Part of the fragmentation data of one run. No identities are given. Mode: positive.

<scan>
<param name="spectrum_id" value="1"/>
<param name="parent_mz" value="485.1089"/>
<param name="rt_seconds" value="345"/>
<peak_mz>485.1086 225.0450</peak_mz>
<int>100.00 3.26</int>
</scan>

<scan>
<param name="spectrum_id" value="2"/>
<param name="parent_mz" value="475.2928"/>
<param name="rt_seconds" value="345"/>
<peak_mz>307.0976 251.0305 363.1621 308.0996 364.1683 225.0258 223.0450 252.0316 419.2362 420.2267 281.0418 229.1363 299.0480 473.3297</peak_mz>
<int>100.00 97.36 85.21 24.85 20.01 15.55 9.25 8.66 7.21 6.08 5.54 4.36 3.87 3.71</int>
</scan>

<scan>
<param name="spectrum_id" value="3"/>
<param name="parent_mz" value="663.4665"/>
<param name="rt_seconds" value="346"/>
<peak_mz>663.4660 351.2926 369.3027 115.0558 352.2808 429.1431</peak_mz>
<int>100.00 11.42 9.05 8.08 4.54 2.14</int>
</scan>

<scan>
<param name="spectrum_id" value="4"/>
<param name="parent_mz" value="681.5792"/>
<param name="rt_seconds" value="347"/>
<peak_mz>115.0559 351.2906 369.3027 681.5812 352.2783 116.0399 333.2797 370.3066 159.0498 133.0690 353.2803 237.2038 70.0265 387.3126 305.2854 123.0883 254.2301 141.0376 334.2839 230.0945 679.4479 388.3234 306.2651 309.2761 97.0421</peak_mz>
<int>100.00 63.38 56.59 52.39 34.59 21.24 14.89 14.26 12.40 10.98 10.39 9.76 8.44 7.24 3.53 3.20 3.02 2.97 2.97 2.95 2.62 2.36 2.34 2.21 2.08</int>
</scan>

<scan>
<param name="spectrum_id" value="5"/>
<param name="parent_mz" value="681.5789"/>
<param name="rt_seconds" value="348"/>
<peak_mz>115.0553 351.2904 681.5802 369.3019 352.2796 116.0398 333.2785 370.3040 159.0518 353.2789 237.2041 70.0264 133.0686 116.0585 387.3155 141.0381 254.2315 334.2842 219.1899 97.0672 388.3202 307.2829 679.4216 306.2668</peak_mz>
<int>100.00 68.36 65.87 51.07 39.43 18.35 17.38 14.22 11.38 10.93 10.13 7.61 7.04 6.20 5.55 4.71 4.42 3.84 3.05 2.95 2.71 2.47 2.35 2.02</int>
</scan>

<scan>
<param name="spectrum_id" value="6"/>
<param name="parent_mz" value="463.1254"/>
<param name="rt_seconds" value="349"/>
<peak_mz>225.0243 299.0487 223.0447 281.0369 300.0493 207.0120 226.0257 284.9963 224.0464 301.0454 282.0375 227.0205 283.0184 266.9828 355.0594 149.0179 208.0125 297.0697 167.0307 265.0031 356.0594 285.9993 302.0475 286.9940 209.0105 284.0189 73.0083 267.9836 208.9922 359.0156</peak_mz>
<int>100.00 97.90 58.59 42.16 30.30 25.34 24.16 14.61 13.85 12.78 12.28 11.57 11.42 10.49 9.46 8.44 6.64 6.06 5.29 4.85 4.10 3.82 3.68 3.20 3.18 3.18 2.95 2.71 2.27 2.21</int>
</scan>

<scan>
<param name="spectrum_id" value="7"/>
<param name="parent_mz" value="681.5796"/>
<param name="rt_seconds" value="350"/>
<peak_mz>115.0554 681.5788 351.2913 369.3018 352.2812 116.0406 333.2794 370.3059 387.3148 353.2766 133.0699 159.0510 237.2055 70.0267 116.0582 334.2833 254.2326 141.0375 238.2059 306.2685 305.2797 211.1212 219.1891 371.3085 95.0515</peak_mz>
<int>100.00 63.04 58.94 48.93 33.20 14.64 14.14 11.44 10.31 8.57 7.65 7.53 7.31 5.63 4.76 4.22 3.72 3.50 2.83 2.67 2.63 2.50 2.28 2.02 2.00</int>
</scan>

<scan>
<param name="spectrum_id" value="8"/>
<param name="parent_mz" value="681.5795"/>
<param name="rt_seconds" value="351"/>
<peak_mz>115.0554 351.2897 369.3021 681.5773 352.2773 116.0402 333.2796 370.3062 237.2032 387.3102 353.2836 116.0576 159.0518 133.0697 305.2850 70.0256 388.3178 334.2859 254.2290 354.2853 141.0375 306.2637 663.5710 113.0398 211.1242</peak_mz>
<int>100.00 60.55 57.32 52.73 33.37 19.31 16.96 13.20 10.57 7.40 6.92 6.60 6.51 5.69 4.53 4.30 3.95 3.38 3.20 3.17 2.91 2.75 2.46 2.38 2.27</int>
</scan>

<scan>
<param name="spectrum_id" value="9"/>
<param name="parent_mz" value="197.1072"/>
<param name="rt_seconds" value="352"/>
<peak_mz>154.0475 98.0255 197.1069 169.1089 70.0261 124.0829 72.0423 126.0135 137.0473 100.0423 153.0410 136.0711 82.0334 111.9953 99.0303</peak_mz>
<int>100.00 38.62 34.74 34.52 33.57 24.04 12.21 7.56 7.56 7.17 7.17 5.99 5.36 5.36 5.20</int>
</scan>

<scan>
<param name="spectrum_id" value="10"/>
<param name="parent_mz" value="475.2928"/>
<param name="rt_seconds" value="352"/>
<peak_mz>307.0966 251.0298 363.1622 308.0996 364.1658 252.0337 419.2272 174.9904</peak_mz>
<int>100.00 92.09 70.26 25.29 22.66 15.92 6.26 2.53</int>
</scan>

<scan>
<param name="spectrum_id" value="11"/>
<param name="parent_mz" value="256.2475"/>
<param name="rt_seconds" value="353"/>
<peak_mz>256.2476 102.0589 88.0402 158.1277 116.0777 135.0639 112.0841</peak_mz>
<int>100.00 20.15 18.30 3.71 3.56 3.27 3.22</int>
</scan>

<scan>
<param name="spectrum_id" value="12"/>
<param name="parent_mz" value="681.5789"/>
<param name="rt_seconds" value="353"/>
<peak_mz>115.0553 351.2896 681.5788 369.3023 352.2789 370.3037 116.0391 333.2790 159.0513 387.3133 133.0681 70.0259 353.2747 237.2044 116.0584 254.2319 135.0876 97.0415 238.2089 306.2664 219.1921 117.0418 371.3074 663.5585 305.2791</peak_mz>
<int>100.00 61.72 55.22 47.51 36.87 12.71 12.01 10.86 10.81 7.37 6.92 6.87 6.51 5.20 5.11 3.62 3.52 3.32 3.01 2.76 2.31 2.24 2.15 2.12 2.08</int>
</scan>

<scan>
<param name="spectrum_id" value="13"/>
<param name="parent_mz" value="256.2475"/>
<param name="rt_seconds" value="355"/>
<peak_mz>256.2477 102.0588 88.0403 116.0764 95.0500 130.9709 130.0930 195.0897 172.1474 158.1265 93.0348 111.0468 135.0920 97.0681 144.1110</peak_mz>
<int>100.00 13.32 9.36 5.66 2.62 2.35 2.26 2.06 1.99 1.90 1.63 1.55 1.54 1.52 1.19</int>
</scan>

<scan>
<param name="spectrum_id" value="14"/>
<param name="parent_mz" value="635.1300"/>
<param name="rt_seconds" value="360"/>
<peak_mz>635.1287 353.2572 633.4552 304.2470 633.1539 283.2484 354.2643 357.0659 223.0471 618.1176 305.2489 225.0180</peak_mz>
<int>100.00 22.61 17.18 8.92 4.65 4.57 3.75 2.75 2.69 2.21 2.18 2.12</int>
</scan>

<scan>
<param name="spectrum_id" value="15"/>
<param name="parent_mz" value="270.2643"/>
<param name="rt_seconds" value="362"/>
<peak_mz>270.2648 102.0584 88.0415 130.0939 215.2018</peak_mz>
<int>100.00 11.96 5.37 4.35 4.35</int>
</scan>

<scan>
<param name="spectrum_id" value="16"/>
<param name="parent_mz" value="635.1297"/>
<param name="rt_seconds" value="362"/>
<peak_mz>635.1300 633.4551 353.2600 283.2491 304.2516 359.2707 357.0598</peak_mz>
<int>100.00 38.23 9.19 6.86 4.99 3.20 3.07</int>
</scan>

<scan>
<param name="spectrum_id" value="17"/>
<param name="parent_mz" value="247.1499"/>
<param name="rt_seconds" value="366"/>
<peak_mz>124.0566 154.0476 120.0506 148.0595 70.0252 172.0898 165.0877 107.0281 98.0267 125.0637</peak_mz>
<int>100.00 23.13 15.33 14.39 8.87 8.81 7.80 7.67 5.78 4.50</int>
</scan>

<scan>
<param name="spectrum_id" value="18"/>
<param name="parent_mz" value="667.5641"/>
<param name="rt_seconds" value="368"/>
<peak_mz>115.0548 351.2894 369.3015 352.2807 667.5620 495.4398 311.2823 333.2777 665.5856 353.2778 237.2033 283.2515 116.0401 496.4344 370.3055 387.3130 309.2862 141.0388 159.0490 306.2607 229.1349 83.0516 133.0683</peak_mz>
<int>100.00 71.04 46.66 33.72 25.12 21.69 19.92 19.62 18.31 15.64 12.41 10.50 9.96 9.27 7.66 7.66 7.59 6.97 6.44 6.44 6.21 5.98 5.44</int>
</scan>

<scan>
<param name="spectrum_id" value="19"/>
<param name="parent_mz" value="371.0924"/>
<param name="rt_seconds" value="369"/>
<peak_mz>284.9959 266.9835 299.0483 268.9622 285.9964 73.0078 283.0149 267.9839 300.0496 91.0231 355.0570 286.9858 281.0367 167.0299 265.0073 368.4187 269.9669 207.0133 284.0154 303.0044 150.0209 225.0232 250.9512</peak_mz>
<int>100.00 45.61 29.93 27.17 22.94 17.11 15.47 14.07 14.01 10.44 10.38 10.11 8.92 8.53 8.00 6.48 5.62 5.42 5.22 5.15 5.02 4.96 4.69</int>
</scan>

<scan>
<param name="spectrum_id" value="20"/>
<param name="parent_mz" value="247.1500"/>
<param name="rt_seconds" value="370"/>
<peak_mz>124.0569 148.0590 154.0475 120.0505 165.0870 125.0599 98.0318 83.0243 70.0260</peak_mz>
<int>100.00 22.20 14.28 13.83 8.09 6.63 4.05 3.99 3.93</int>
</scan>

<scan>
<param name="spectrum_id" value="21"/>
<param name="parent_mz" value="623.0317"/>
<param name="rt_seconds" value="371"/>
<peak_mz>540.0040 623.0322 477.9854 558.0148 393.9624 455.9827 475.9897 413.9694 415.9666 331.9436 541.0082 351.9498 289.9300 457.9783 353.9444 290.9138 395.9582</peak_mz>
<int>100.00 99.69 37.04 30.93 22.64 19.52 18.74 13.57 12.65 10.62 10.14 8.54 7.44 6.90 4.74 4.63 4.43</int>
</scan>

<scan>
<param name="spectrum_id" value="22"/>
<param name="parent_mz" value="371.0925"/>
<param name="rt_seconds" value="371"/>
<peak_mz>284.9951 266.9837 299.0491 268.9639 285.9971 73.0087 286.9933 267.9861 281.0355 283.0172 149.0186 355.0590 225.0265 303.0067 300.0467 269.9622 167.0318 91.0224 265.0052 169.0135 270.9623 250.9525 284.0150 282.0379 147.0368 356.0649 301.0489 150.9992 287.9944</peak_mz>
<int>100.00 40.33 34.99 26.56 16.72 14.36 14.17 11.59 11.30 10.38 9.81 9.01 6.54 6.54 6.31 5.90 5.68 5.66 5.00 4.56 3.79 3.73 3.06 3.03 2.90 2.82 2.63 2.37 2.17</int>
</scan>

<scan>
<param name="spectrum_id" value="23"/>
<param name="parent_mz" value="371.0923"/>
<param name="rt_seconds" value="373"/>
<peak_mz>284.9953 266.9836 299.0494 268.9634 73.0087 285.9969 286.9939 281.0394 300.0494 303.0078 267.9860 283.0156 225.0240 269.9673 301.0441 91.0227 250.9536 149.0189 167.0296 355.0609 150.9979 169.0105 282.0369 265.0062 132.9884 368.4178 284.0182 304.0065 270.9612 150.0159 74.0110 75.0059</peak_mz>
<int>100.00 48.41 34.45 32.42 28.22 26.42 18.24 13.73 12.60 9.57 8.65 8.56 6.90 6.63 6.32 6.09 6.05 5.73 5.60 5.37 4.74 3.90 3.86 3.74 3.71 3.40 3.13 3.09 2.69 2.41 2.33 2.27</int>
</scan>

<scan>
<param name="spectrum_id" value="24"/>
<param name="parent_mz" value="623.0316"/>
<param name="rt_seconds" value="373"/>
<peak_mz>540.0034 623.0314 477.9849 558.0142 475.9882 393.9625 455.9814 413.9704 415.9648 331.9427 541.0071 351.9501 457.9783 289.9309 395.9596 269.9217 373.9547 311.9367 290.9161</peak_mz>
<int>100.00 97.83 41.02 34.92 23.73 22.62 20.16 15.02 14.42 10.74 9.77 8.90 7.56 6.45 4.49 4.39 4.36 4.16 4.11</int>
</scan>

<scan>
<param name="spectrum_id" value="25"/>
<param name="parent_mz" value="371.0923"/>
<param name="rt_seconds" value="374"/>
<peak_mz>284.9956 266.9836 299.0488 268.9652 285.9974 73.0085 267.9838 286.9940 269.9650 281.0375 91.0225 283.0184 300.0497 149.0182 167.0327 265.0062 355.0617 284.0199 250.9520 303.0042 169.0122 270.9596 150.9989 368.4125 301.0460 150.0215 282.0415 225.0175 357.0544 287.9940 251.9474 147.0424</peak_mz>
<int>100.00 53.17 34.08 28.76 22.88 22.18 14.60 11.04 10.71 10.16 9.48 9.19 8.82 8.32 7.23 6.46 5.76 5.51 5.40 5.04 4.97 4.92 4.53 3.90 3.72 2.63 2.56 2.31 2.24 2.15 2.11 2.06</int>
</scan>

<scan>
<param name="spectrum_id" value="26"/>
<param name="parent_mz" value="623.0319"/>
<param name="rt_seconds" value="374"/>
<peak_mz>540.0035 623.0322 477.9854 558.0149 393.9625 455.9820 475.9896 415.9663 413.9701 331.9427 351.9494 541.0071 289.9293 457.9789 269.9221 287.9335 290.9138 291.9245 353.9457 395.9577 125.9621</peak_mz>
<int>100.00 87.68 40.05 31.64 21.61 21.09 20.17 14.33 13.53 11.06 10.81 8.56 7.36 4.87 4.79 4.71 4.55 4.46 4.35 4.11 4.07</int>
</scan>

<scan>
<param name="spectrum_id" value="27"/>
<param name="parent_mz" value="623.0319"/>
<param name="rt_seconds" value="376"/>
<peak_mz>540.0037 623.0317 477.9845 558.0143 393.9626 475.9893 455.9809 413.9699 331.9419 415.9662 351.9499 541.0052 457.9767 291.9256 289.9288 287.9333 373.9535 269.9219 353.9456 395.9578 478.9851 309.9416 329.9491 125.9618 247.9175 290.9127 559.0178</peak_mz>
<int>100.00 80.49 37.43 34.18 24.66 23.85 19.20 16.18 13.66 12.86 9.92 9.33 6.53 6.00 5.78 5.16 4.98 4.63 4.60 4.51 4.29 3.91 3.91 3.73 3.73 3.73 3.55</int>
</scan>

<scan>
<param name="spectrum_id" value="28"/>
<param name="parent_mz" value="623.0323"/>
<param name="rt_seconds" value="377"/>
<peak_mz>540.0042 623.0312 477.9844 558.0153 475.9899 393.9629 455.9825 413.9711 331.9432 415.9663 351.9500 541.0048 289.9302 457.9808 373.9562 333.9384 269.9236 287.9350 125.9628 353.9457 311.9361 291.9244 290.9141 352.9348 395.9582</peak_mz>
<int>100.00 88.72 36.81 35.44 25.12 23.38 20.81 16.68 15.70 13.48 10.32 9.62 8.91 6.84 4.97 4.71 4.45 4.45 4.35 4.34 4.31 4.03 4.01 4.01 3.91</int>
</scan>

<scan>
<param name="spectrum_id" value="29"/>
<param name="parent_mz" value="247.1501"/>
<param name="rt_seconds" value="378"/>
<peak_mz>124.0576 148.0607 120.0503 154.0463 107.0272 165.0892 137.0433 189.0922 70.0258 98.0287 149.0637</peak_mz>
<int>100.00 16.37 15.27 12.56 9.11 5.30 4.44 4.35 4.17 3.72 3.22</int>
</scan>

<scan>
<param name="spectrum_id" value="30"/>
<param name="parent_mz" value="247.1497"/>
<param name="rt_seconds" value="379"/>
<peak_mz>124.0567 148.0594 154.0461 120.0502 107.0288 165.0875 103.0208 189.0902 125.0612 98.0288 83.0237 126.0508</peak_mz>
<int>100.00 26.00 15.67 15.10 14.84 10.17 7.78 6.49 5.66 5.45 5.34 4.15</int>
</scan>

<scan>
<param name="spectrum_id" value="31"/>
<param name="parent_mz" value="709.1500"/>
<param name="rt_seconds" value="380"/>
<peak_mz>709.1494 115.0558 707.5975 395.3203 379.3201 523.4662 380.3071 397.3387 707.1805 377.3050 116.0402 381.2945 355.0571 353.2569 538.4880 299.2415 524.4732 398.3377 159.0517 378.2813 356.0658 123.0872 357.0602 707.3563 299.0481 413.3264</peak_mz>
<int>100.00 17.55 6.37 5.64 5.39 4.97 4.91 3.85 3.68 3.32 3.11 2.88 2.74 2.69 2.53 2.44 2.30 2.07 1.80 1.80 1.69 1.61 1.55 1.53 1.46 1.42</int>
</scan>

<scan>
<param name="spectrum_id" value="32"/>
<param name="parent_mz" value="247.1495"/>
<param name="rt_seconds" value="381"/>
<peak_mz>124.0578 120.0501 148.0604 154.0473 165.0876 107.0266 98.0262 153.0389 103.0229 121.0544 172.0886</peak_mz>
<int>100.00 21.75 18.46 18.41 11.93 8.81 8.25 5.47 5.41 4.80 4.57</int>
</scan>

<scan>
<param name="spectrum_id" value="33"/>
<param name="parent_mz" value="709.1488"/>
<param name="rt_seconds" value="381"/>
<peak_mz>709.1491 115.0561 523.4636 395.3204 377.3067 355.0589 381.2885 707.5938 378.3008 397.3379 380.3046 299.2430 116.0400 707.1808 379.3185 357.0546 537.4858 359.3046 70.0271 361.3102 263.2245 398.3319 524.4860 382.2966 705.5610 223.0488</peak_mz>
<int>100.00 11.57 4.94 4.73 4.24 3.97 3.71 3.55 3.30 3.30 3.23 2.98 2.57 2.39 2.23 2.17 1.96 1.67 1.27 1.19 1.13 1.13 1.10 1.08 1.07 1.05</int>
</scan>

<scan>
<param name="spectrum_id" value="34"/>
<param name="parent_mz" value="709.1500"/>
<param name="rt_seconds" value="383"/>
<peak_mz>709.1501 115.0549 379.3212 395.3204 707.5924 377.3046 299.2424 523.4702 397.3357 705.5154 356.0607 380.3097 706.5218 381.2853 313.2605 378.2927 116.0417 133.0672 537.4821 141.0389 157.0699 300.2474 692.1282 361.3112 396.3229 195.0207 355.0596</peak_mz>
<int>100.00 16.16 10.50 9.89 9.08 8.67 7.49 7.24 5.10 4.60 4.51 4.01 3.95 3.79 3.64 3.61 3.36 3.30 2.98 2.52 2.49 2.49 2.30 2.18 2.18 2.08 2.08</int>
</scan>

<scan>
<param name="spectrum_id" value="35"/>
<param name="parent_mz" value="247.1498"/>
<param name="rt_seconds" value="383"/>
<peak_mz>124.0567 154.0476 148.0598 98.0259 165.0875 120.0497 125.0613 65.9932 103.0242</peak_mz>
<int>100.00 23.55 21.72 16.37 15.20 11.86 5.96 5.46 3.67</int>
</scan>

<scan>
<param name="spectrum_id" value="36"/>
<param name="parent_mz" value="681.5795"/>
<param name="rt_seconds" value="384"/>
<peak_mz>115.0552 351.2906 681.5795 369.3032 352.2774 333.2797 370.3037 116.0393 159.0507 353.2781 70.0262 237.1998 387.3154 133.0679 679.5629 254.2313 309.2787 141.0366 305.2824 334.2857 163.1236 371.3103</peak_mz>
<int>100.00 67.63 53.47 52.10 30.66 23.62 17.82 17.65 8.99 8.51 8.28 5.54 4.57 4.14 3.09 2.81 2.78 2.64 2.52 2.52 2.50 2.19</int>
</scan>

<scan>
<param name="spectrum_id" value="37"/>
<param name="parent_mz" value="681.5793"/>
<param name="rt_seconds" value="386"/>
<peak_mz>115.0556 351.2900 681.5787 369.3020 352.2796 333.2795 116.0403 370.3049 353.2788 237.2026 387.3154 159.0511 334.2801 133.0686 70.0251 311.2872 388.3204 371.3104 305.2836 113.0401 254.2324 679.6017</peak_mz>
<int>100.00 66.55 57.18 47.36 29.76 16.54 13.00 12.77 9.63 7.32 5.69 5.30 5.05 5.03 4.55 3.74 3.31 2.81 2.36 2.22 2.08 2.06</int>
</scan>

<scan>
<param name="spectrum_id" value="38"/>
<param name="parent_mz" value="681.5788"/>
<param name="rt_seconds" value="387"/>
<peak_mz>115.0557 369.3018 681.5783 351.2899 352.2771 370.3053 333.2797 116.0398 70.0265 237.2040 116.0584 353.2793 334.2805 159.0515 387.3108 133.0688 305.2851 306.2649 679.4427 354.2772 664.5635 309.2773</peak_mz>
<int>100.00 53.22 52.10 47.53 38.48 17.50 16.48 14.00 9.50 9.31 6.93 6.43 5.81 5.62 4.69 3.98 3.17 2.48 2.45 2.14 2.07 2.00</int>
</scan>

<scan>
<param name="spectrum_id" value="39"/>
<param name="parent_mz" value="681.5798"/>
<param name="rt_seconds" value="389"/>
<peak_mz>115.0552 351.2920 681.5790 369.3015 352.2796 370.3025 159.0510 116.0399 133.0691 333.2800 70.0267 353.2829 387.3111 237.2070 141.0392 334.2842 311.2838 388.3137 114.0257 305.2805 238.2039 254.2320</peak_mz>
<int>100.00 58.79 49.17 38.87 25.51 13.10 11.72 11.44 11.06 10.71 9.48 7.21 6.22 5.38 4.87 4.38 3.82 3.06 2.60 2.47 2.04 2.04</int>
</scan>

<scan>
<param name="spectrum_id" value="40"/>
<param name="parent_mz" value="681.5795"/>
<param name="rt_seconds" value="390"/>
<peak_mz>115.0554 681.5804 369.3022 351.2902 352.2768 370.3062 333.2792 116.0398 159.0504 353.2777 116.0585 133.0677 387.3138 70.0263 334.2857 141.0379 237.2036 254.2336 305.2845 113.0391 398.3498 494.4858</peak_mz>
<int>100.00 69.19 54.25 53.96 38.50 15.26 14.59 11.73 11.68 9.84 7.40 7.27 6.91 6.57 3.63 3.11 3.11 2.94 2.61 2.58 2.28 2.05</int>
</scan>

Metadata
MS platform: impact HD
Sample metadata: run type: pooled QC
Data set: Human Skin Microbiome Isolates
